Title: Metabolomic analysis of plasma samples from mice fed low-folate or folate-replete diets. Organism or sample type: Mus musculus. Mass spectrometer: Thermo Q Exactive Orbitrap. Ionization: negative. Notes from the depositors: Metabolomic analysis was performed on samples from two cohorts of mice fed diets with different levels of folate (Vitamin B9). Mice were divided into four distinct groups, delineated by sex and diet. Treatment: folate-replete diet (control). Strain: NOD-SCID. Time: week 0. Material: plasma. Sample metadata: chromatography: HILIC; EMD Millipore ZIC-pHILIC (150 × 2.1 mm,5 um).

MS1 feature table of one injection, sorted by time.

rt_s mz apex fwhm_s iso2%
617 176.057 1.7e5 10 -
617 293.892 9.0e4 27 -
617 190.019 6.7e4 17 -
617 337.899 5.6e4 49 -
617 364.891 3.3e4 24 -
618 174.955 3.2e5 36 -
618 234.922 1.5e5 30 -
618 112.041 1.4e5 23 -
618 256.095 1.0e5 10 -
618 191.057 1.0e5 44 -
618 411.091 8.4e4 23 -
618 311.902 7.0e4 27 -
618 294.889 6.1e4 26 -
618 396.866 5.0e4 49 -
618 277.057 4.4e4 25 -
619 318.069 1.3e5 10 -
619 335.903 6.0e4 52 -
619 74.994 4.7e4 69 -
619 648.203 3.8e4 15 -
619 340.051 3.1e4 11 -
619 334.043 3.1e4 8 -
620 310.903 2.7e5 30 -
620 155.947 2.5e5 31 -
620 166.015 1.1e5 10 -
620 122.025 7.6e4 12 -
620 406.904 7.3e4 45 -
620 141.067 6.6e4 12 -
620 312.061 3.6e4 10 -
621 203.068 3.3e5 10 -
621 185.057 3.0e5 10 -
621 96.978 2.0e5 546 -
621 225.050 1.2e5 11 -
621 133.015 1.1e5 13 -
621 103.004 9.1e4 15 -
621 210.029 8.5e4 8 -
621 207.831 7.5e4 87 -
621 325.114 6.1e4 10 -
621 232.011 5.2e4 10 -
621 296.039 5.2e4 12 -
621 312.900 4.3e4 29 -
621 181.015 3.4e4 12 -
621 138.942 3.2e4 43 -
622 198.955 2.0e5 82 -
622 313.932 6.5e4 31 -
622 328.982 5.5e4 11 -
622 178.073 4.8e4 12 -
622 260.918 4.3e4 34 -
622 297.918 3.3e4 38 -
624 194.906 2.1e5 73 -
624 175.025 1.5e5 12 -
624 222.008 1.0e5 11 -
625 298.914 1.1e5 46 -
625 251.004 8.5e4 12 -
625 206.951 5.6e4 34 -
625 197.959 5.3e4 75 -
625 136.937 4.1e4 24 -
625 317.111 3.9e4 8 -
625 398.974 3.2e4 8 -
625 281.109 3.1e4 18 -
626 280.904 8.3e4 43 -
626 341.089 5.3e4 12 -
626 258.039 4.8e4 10 -
626 312.012 4.1e4 37 -
626 246.930 3.8e4 36 -
627 171.042 6.9e4 11 -
627 134.961 5.0e4 42 -
628 162.961 1.7e5 43 -
628 194.940 1.6e5 44 -
628 276.932 9.7e4 47 -
628 260.024 8.5e4 13 -
628 222.916 7.0e4 36 -
628 520.941 6.4e4 14 -
628 140.979 6.2e4 44 -
628 328.926 5.2e4 44 -
628 140.966 4.9e4 43 -
628 234.933 4.0e4 26 -
628 239.023 4.0e4 11 -
628 357.885 3.5e4 38 -
628 443.964 3.5e4 18 -
628 262.908 3.5e4 34 -
628 398.874 3.4e4 36 -
630 258.922 2.8e5 73 -
630 99.009 1.8e5 24 -
630 148.034 1.8e5 20 -
630 134.974 1.0e5 43 -
630 156.956 8.5e4 39 -
630 257.925 8.3e4 49 -
630 204.914 8.2e4 43 -
630 206.047 8.0e4 46 -
630 284.975 8.0e4 18 -
630 468.960 7.5e4 18 -
630 180.959 7.4e4 37 -
630 389.986 6.5e4 18 -
630 244.906 5.1e4 37 -
630 294.994 5.0e4 23 -
630 380.864 4.5e4 33 -
631 336.899 2.3e5 52 -
631 274.003 1.5e5 13 -
631 228.932 1.2e5 39 -
631 460.974 4.2e4 15 -
631 254.907 3.8e4 39 -
632 442.964 1.9e5 17 -
632 358.882 1.2e5 39 18
632 188.987 5.4e4 15 -
632 307.152 3.8e4 21 -
632 275.936 3.0e4 36 -
633 390.982 2.7e5 17 -
633 253.051 1.1e5 10 -
633 188.940 1.0e5 43 -
633 83.014 7.8e4 23 -
633 320.896 6.4e4 42 -
633 152.981 5.8e4 19 -
633 364.986 5.0e4 19 -
633 408.993 5.0e4 18 -
633 231.052 4.4e4 14 -
633 313.005 4.4e4 20 -
633 94.978 4.3e4 84 -
633 338.896 4.2e4 47 -
633 436.859 3.4e4 44 -
633 420.856 3.4e4 37 -
634 209.031 3.3e5 15 -
634 111.009 2.8e5 19 -
634 312.110 5.8e4 13 -
634 255.060 5.1e4 12 -
634 130.999 4.8e4 17 -
634 282.108 4.2e4 13 -
636 85.030 2.3e5 27 -
636 223.047 8.1e4 11 -
636 192.974 3.1e4 17 -
637 233.078 2.4e5 9 -
637 173.010 1.2e5 11 -
637 265.006 8.2e4 13 -
638 243.024 2.2e5 17 -
638 260.999 1.9e5 12 -
638 105.936 1.7e5 220 -
638 260.126 1.1e5 12 -
638 247.031 1.1e5 13 -
638 300.992 4.2e4 9 -
638 269.013 3.4e4 11 -
639 115.077 3.3e5 147 -
639 140.012 1.4e5 14 -
639 145.019 4.6e4 14 -
640 125.900 2.0e5 66 -
640 122.968 1.0e5 47 -
640 120.013 6.5e4 19 -
640 272.961 5.1e4 8 -
640 266.999 4.0e4 11 -
640 318.980 3.4e4 9 -
642 150.031 3.5e5 12 -
642 166.997 2.8e5 11 -
642 344.977 2.5e5 12 8
642 102.028 2.1e5 12 -
642 396.958 1.5e5 13 -
642 206.989 1.3e5 11 -
642 343.981 7.4e4 11 -
642 422.954 7.0e4 14 -
642 474.935 5.4e4 12 -
642 313.018 4.3e4 7 -
642 182.971 3.8e4 9 -
642 378.085 3.6e4 7 -
643 105.038 1.5e5 12 -
643 259.921 5.8e4 47 -
643 296.123 5.5e4 8 -
643 282.253 3.3e4 57 -
644 503.163 1.2e5 12 -
644 145.009 7.8e4 12 -
644 326.966 4.1e4 11 -
644 101.021 3.5e4 6 -
645 78.959 1.5e5 6 -
645 286.956 4.2e4 5 -
646 274.141 1.9e5 11 -
646 260.089 1.3e5 11 -
646 201.052 8.1e4 8 -
646 217.120 5.7e4 9 -
646 264.974 5.0e4 7 -
646 256.896 4.9e4 11 -
646 236.922 3.9e4 6 -
646 145.062 3.3e4 8 -
646 171.007 3.2e4 14 -
646 167.998 3.0e4 8 -
647 229.012 9.4e4 15 -
647 372.972 8.3e4 8 -
647 224.916 7.6e4 8 -
647 239.035 5.3e4 14 -
647 219.063 3.8e4 7 -
647 274.907 3.6e4 5 -
649 348.913 5.2e4 7 -
649 261.029 4.8e4 11 -
649 245.126 4.4e4 12 -
649 279.073 3.8e4 7 -
649 450.949 3.7e4 9 -
649 325.079 3.2e4 9 -
650 330.903 3.0e5 8 -
650 390.870 2.1e5 7 -
650 294.881 2.0e5 8 -
650 372.859 2.0e5 8 -
650 133.015 1.6e5 6 -
650 284.948 1.2e5 6 -
650 313.891 1.1e5 8 -
650 408.880 9.9e4 7 -
